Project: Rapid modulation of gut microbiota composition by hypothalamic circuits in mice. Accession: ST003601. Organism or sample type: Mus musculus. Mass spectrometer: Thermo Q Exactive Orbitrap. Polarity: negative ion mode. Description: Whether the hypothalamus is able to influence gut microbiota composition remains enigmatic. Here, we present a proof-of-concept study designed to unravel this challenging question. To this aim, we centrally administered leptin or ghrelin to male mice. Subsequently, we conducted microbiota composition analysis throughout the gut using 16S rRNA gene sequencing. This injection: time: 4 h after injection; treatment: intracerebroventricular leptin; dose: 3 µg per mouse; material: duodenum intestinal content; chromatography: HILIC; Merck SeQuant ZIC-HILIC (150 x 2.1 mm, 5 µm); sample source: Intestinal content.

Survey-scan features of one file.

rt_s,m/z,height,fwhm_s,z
316,236.0530,1.5e5,16,-
316,155.0473,7.8e4,23,-
316,91.0181,4.3e4,105,-
319,182.9821,3.8e5,49,-
319,144.1040,3.1e4,13,-
322,444.3331,2.4e5,13,-
322,182.9233,6.5e4,98,-
322,193.0184,5.7e4,45,-
322,188.0936,5.6e4,19,-
325,132.8691,5.7e5,32,-
325,168.9822,1.9e5,19,-
325,366.9849,1.0e5,192,-
325,183.0051,8.4e4,29,-
325,707.3172,7.0e4,23,-
325,277.9976,4.7e4,19,-
325,255.2326,3.3e4,23,-
329,145.0153,6.3e5,16,-
329,115.9220,3.0e4,29,-
329,180.0344,2.9e4,29,-
332,185.0574,7.0e4,16,-
332,71.7951,3.2e4,26,-
332,159.0786,2.0e4,26,-
335,514.2225,8.7e4,36,-
335,514.5923,6.9e4,19,-
335,480.2763,4.2e4,29,-
335,514.1998,4.1e4,29,-
338,91.0016,6.3e5,39,-
338,514.3166,5.3e5,39,-
338,513.9726,7.2e4,32,-
338,217.0834,6.6e4,13,-
338,391.1551,5.3e4,19,-
342,128.5744,3.8e5,29,-
342,91.9906,1.3e5,39,-
342,128.8251,1.1e5,32,-
342,271.1278,6.7e4,32,-
345,556.3323,1.1e5,13,-
345,531.2996,1.0e5,16,-
345,79.9555,3.3e4,36,-
345,79.9565,3.2e4,23,-
345,145.9247,1.9e4,19,-
